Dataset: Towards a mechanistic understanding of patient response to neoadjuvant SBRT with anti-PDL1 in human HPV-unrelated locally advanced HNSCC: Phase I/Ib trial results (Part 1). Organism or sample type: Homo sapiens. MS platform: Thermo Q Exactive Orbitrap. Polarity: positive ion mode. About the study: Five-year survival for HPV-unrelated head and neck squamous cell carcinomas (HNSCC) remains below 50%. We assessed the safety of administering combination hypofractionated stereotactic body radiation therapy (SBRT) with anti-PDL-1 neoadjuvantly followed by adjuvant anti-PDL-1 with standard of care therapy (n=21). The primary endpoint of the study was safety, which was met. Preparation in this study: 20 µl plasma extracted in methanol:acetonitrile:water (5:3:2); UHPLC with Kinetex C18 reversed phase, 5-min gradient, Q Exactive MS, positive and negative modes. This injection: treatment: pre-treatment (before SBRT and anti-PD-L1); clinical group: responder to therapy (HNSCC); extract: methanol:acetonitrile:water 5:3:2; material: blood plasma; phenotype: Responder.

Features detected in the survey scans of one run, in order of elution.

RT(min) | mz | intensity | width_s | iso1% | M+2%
0.81 | 133.968 | 6.4e4 | 4 | - | -
0.81 | 192.033 | 5.6e4 | 6 | - | -
0.81 | 125.060 | 3.6e4 | 61 | - | -
0.81 | 197.154 | 3.2e4 | 61 | - | -
0.81 | 141.055 | 3.1e4 | 7 | - | -
0.81 | 403.968 | 3.1e4 | 3 | - | -
0.81 | 211.169 | 2.8e4 | 7 | - | -
0.81 | 121.102 | 2.8e4 | 16 | - | -
0.81 | 187.133 | 2.6e4 | 8 | - | -
0.81 | 235.169 | 2.5e4 | 6 | - | -
0.81 | 150.058 | 2.5e4 | 2 | - | -
0.81 | 213.149 | 2.4e4 | 11 | - | -
0.81 | 113.097 | 2.1e4 | 3 | - | -
0.82 | 87.081 | 6.5e4 | 66 | - | -
0.82 | 204.063 | 5.5e4 | 4 | - | -
0.82 | 192.000 | 2.4e4 | 4 | - | -
0.82 | 191.956 | 2.8e4 | 2 | - | -
0.83 | 123.044 | 2.2e5 | 7 | - | -
0.83 | 169.097 | 1.2e5 | 3 | - | -
0.83 | 198.992 | 3.9e4 | 54 | - | -
0.83 | 89.072 | 3.7e4 | 16 | - | -
0.83 | 133.100 | 3.2e4 | 13 | - | -
0.83 | 177.958 | 2.2e4 | 2 | - | -
0.84 | 230.990 | 1.2e5 | 3 | - | -
0.84 | 172.956 | 9.2e4 | 8 | - | -
0.84 | 281.922 | 8.8e4 | 3 | - | -
0.84 | 119.050 | 8.4e4 | 7 | - | -
0.84 | 189.959 | 8.1e4 | 5 | - | -
0.84 | 174.034 | 7.0e4 | 4 | - | -
0.84 | 230.983 | 6.6e4 | 4 | - | -
0.84 | 202.029 | 5.7e4 | 7 | - | -
0.84 | 205.029 | 5.4e4 | 3 | - | -
0.84 | 159.084 | 5.4e4 | 53 | - | -
0.84 | 220.954 | 5.4e4 | 5 | - | -
0.84 | 233.982 | 4.2e4 | 3 | - | -
0.84 | 322.949 | 4.1e4 | 2 | - | -
0.84 | 252.972 | 4.0e4 | 3 | - | -
0.84 | 192.069 | 3.7e4 | 4 | - | -
0.84 | 140.987 | 3.6e4 | 5 | - | -
0.84 | 166.943 | 3.6e4 | 12 | - | -
